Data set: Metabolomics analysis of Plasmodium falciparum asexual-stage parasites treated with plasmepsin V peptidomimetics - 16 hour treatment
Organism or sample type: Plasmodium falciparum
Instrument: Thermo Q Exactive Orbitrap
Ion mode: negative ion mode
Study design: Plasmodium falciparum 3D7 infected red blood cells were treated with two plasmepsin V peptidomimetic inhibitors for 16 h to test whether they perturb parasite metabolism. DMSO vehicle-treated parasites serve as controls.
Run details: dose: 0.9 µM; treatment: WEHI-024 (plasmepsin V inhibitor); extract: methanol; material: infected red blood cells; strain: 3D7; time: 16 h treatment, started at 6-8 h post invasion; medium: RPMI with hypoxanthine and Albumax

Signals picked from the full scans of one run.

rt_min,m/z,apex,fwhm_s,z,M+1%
3.55,332.174,7.1e5,11,1,20
3.56,90.058,4.0e5,5,-,-
3.58,795.520,7.7e5,14,-,-
3.58,523.876,3.7e5,14,-,-
3.59,745.504,8.0e5,13,-,-
3.59,721.482,7.0e5,13,-,-
3.59,740.500,5.8e5,9,1,28
3.59,596.473,4.3e5,9,-,-
3.61,747.520,2.6e6,14,-,-
3.61,773.536,2.6e6,11,1,52
3.61,465.304,2.0e6,13,1,31
3.61,858.528,1.9e6,14,-,-
3.61,784.516,1.9e6,12,1,40
3.61,856.514,1.6e6,14,-,-
3.61,771.520,1.1e6,12,1,69
3.61,724.501,1.0e6,12,1,58
3.61,797.531,7.7e5,12,1,49
3.61,360.237,6.9e5,11,2,42
3.61,769.504,6.9e5,13,1,45
3.61,749.524,5.4e5,11,-,-
3.63,832.513,5.9e6,15,1,57
3.63,417.768,2.4e6,12,2,59
3.63,775.550,1.8e6,13,-,-
3.63,403.753,1.4e6,11,2,51
3.63,761.522,1.4e6,12,-,-
3.63,699.498,1.4e6,14,1,45
3.63,916.495,1.3e6,15,1,51
3.63,830.499,1.2e6,15,-,-
3.63,394.271,9.1e5,14,2,28
3.63,883.537,8.6e5,11,1,53
3.63,697.483,8.2e5,15,1,45
3.63,90.058,6.6e5,9,-,-
3.63,985.751,4.3e5,11,-,-
3.63,346.222,4.0e5,10,-,-
3.64,810.531,4.5e7,13,1,49
3.64,834.530,1.4e7,12,1,52
3.64,836.547,1.3e7,12,1,44
3.64,786.531,5.8e6,12,1,47
3.64,90.061,2.3e6,12,-,-
3.64,861.552,1.6e6,11,1,53
3.64,671.467,1.5e6,12,1,44
3.64,860.542,1.2e6,12,-,-
3.64,379.753,8.1e5,11,2,40
3.64,777.517,7.6e5,10,1,66
3.64,92.728,7.0e5,12,-,-
3.64,854.498,6.6e5,15,1,62
3.64,1011.765,5.5e5,12,-,-
3.64,325.168,4.4e5,15,-,-
3.64,722.489,3.9e5,7,-,-
3.66,788.547,9.5e6,11,1,46
3.66,404.761,8.6e6,13,2,50
3.66,808.516,6.9e6,12,1,50
3.66,838.562,6.1e6,12,1,44
3.66,885.553,3.9e6,11,1,55
3.66,673.483,2.5e6,14,1,50
3.66,416.761,2.4e6,11,2,43
3.66,723.499,1.8e6,14,-,-
3.66,90.173,1.1e6,12,-,-
3.66,701.514,1.0e6,13,1,42
3.66,796.517,8.1e5,14,-,-
3.66,824.548,7.6e5,11,1,63
3.66,92.952,5.9e5,11,-,-
3.66,911.568,5.8e5,9,1,59
3.66,87.619,4.6e5,10,-,-
3.66,417.211,4.3e5,11,-,-
3.67,339.200,1.2e7,14,1,23
3.67,863.568,2.2e6,11,1,57
3.67,393.769,2.0e6,11,-,-
3.67,857.520,1.7e6,13,-,-
3.67,806.499,1.0e6,13,1,56
3.67,791.543,9.5e5,14,-,-
3.67,831.503,7.9e5,12,-,-
3.67,940.494,6.8e5,11,-,-
3.67,942.508,4.8e5,8,1,29
3.67,938.477,4.7e5,16,1,54
3.67,907.534,4.0e5,12,-,-
3.67,780.485,3.9e5,11,-,-
3.67,751.543,3.7e5,4,-,-
3.67,90.285,3.6e5,11,-,-
3.69,760.516,2.8e6,12,-,-
3.69,782.500,1.7e6,12,1,48
3.69,859.534,1.2e6,13,-,-
3.69,392.761,1.1e6,12,2,56
3.69,695.467,9.2e5,14,1,55
3.69,387.184,4.5e5,9,-,-
3.69,373.169,4.0e5,10,-,-
3.69,401.200,3.8e5,8,-,-
3.70,325.184,1.7e7,13,1,21
3.70,894.505,4.2e5,13,-,-
3.72,311.169,1.8e7,12,1,19
3.72,265.148,6.6e6,11,1,15
3.72,297.153,4.9e6,13,-,-
3.72,758.502,6.1e5,11,-,-
3.72,183.012,5.1e5,13,-,-
3.72,746.511,4.5e5,27,-,-
3.72,989.676,3.7e5,8,1,35
3.73,763.508,9.1e5,13,-,-
3.73,239.059,4.0e5,15,-,-
3.73,647.467,3.9e5,10,-,-
3.75,311.296,2.0e6,20,1,19
